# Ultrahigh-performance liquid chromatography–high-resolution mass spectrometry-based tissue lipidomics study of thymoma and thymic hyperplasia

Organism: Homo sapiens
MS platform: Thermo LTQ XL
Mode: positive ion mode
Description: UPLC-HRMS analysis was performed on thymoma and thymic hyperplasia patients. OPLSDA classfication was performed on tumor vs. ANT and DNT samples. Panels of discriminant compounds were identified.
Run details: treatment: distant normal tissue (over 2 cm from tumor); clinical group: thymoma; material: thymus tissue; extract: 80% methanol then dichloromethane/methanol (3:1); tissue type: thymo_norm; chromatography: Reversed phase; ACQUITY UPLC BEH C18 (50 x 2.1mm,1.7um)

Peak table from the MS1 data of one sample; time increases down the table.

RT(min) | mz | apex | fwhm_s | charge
6.43 | 656.616 | 7.1e3 | 11 | 1
6.45 | 118.086 | 8.9e4 | 4 | -
6.45 | 436.341 | 6.9e4 | 26 | 1
6.45 | 792.587 | 1.6e4 | 11 | 1
6.45 | 137.045 | 1.2e4 | 36 | -
6.47 | 324.216 | 3.0e4 | 27 | 1
6.49 | 116.143 | 3.7e4 | 19 | -
6.49 | 100.111 | 2.1e4 | 32 | -
6.49 | 898.693 | 6.7e3 | 11 | 1
6.49 | 157.133 | 6.1e3 | 15 | -
6.49 | 150.112 | 5.9e3 | 45 | -
6.51 | 130.158 | 2.6e4 | 34 | -
6.51 | 662.585 | 1.4e4 | 10 | 1
6.51 | 302.305 | 1.1e4 | 47 | -
6.54 | 118.086 | 8.1e4 | 12 | -
6.54 | 429.404 | 6.7e4 | 40 | 1
6.54 | 510.486 | 6.3e4 | 9 | 1
6.54 | 602.563 | 1.2e4 | 10 | 1
6.54 | 231.116 | 5.8e3 | 17 | -
6.56 | 555.543 | 1.2e4 | 10 | 1
6.58 | 196.802 | 7.6e3 | 12 | -
6.58 | 538.172 | 6.5e3 | 15 | -
6.60 | 715.550 | 1.4e4 | 10 | 2
6.60 | 703.518 | 1.3e4 | 6 | -
6.60 | 703.713 | 6.9e3 | 10 | -
6.60 | 580.491 | 6.0e3 | 28 | 1
6.62 | 703.615 | 1.7e4 | 9 | 1
6.62 | 703.636 | 1.3e4 | 13 | -
6.62 | 703.503 | 1.0e4 | 13 | 1
6.62 | 907.513 | 7.9e3 | 12 | 1
6.62 | 703.652 | 7.8e3 | 13 | 1
6.62 | 198.688 | 6.4e3 | 5 | -
6.62 | 703.699 | 6.0e3 | 11 | -
6.62 | 703.440 | 5.6e3 | 9 | 3
6.62 | 703.459 | 5.6e3 | 9 | 1
6.62 | 703.730 | 5.4e3 | 12 | 1
6.63 | 725.553 | 3.6e4 | 10 | 1
6.63 | 196.804 | 8.9e3 | 7 | -
6.65 | 773.536 | 6.3e4 | 11 | 1
6.65 | 175.896 | 9.4e3 | 14 | -
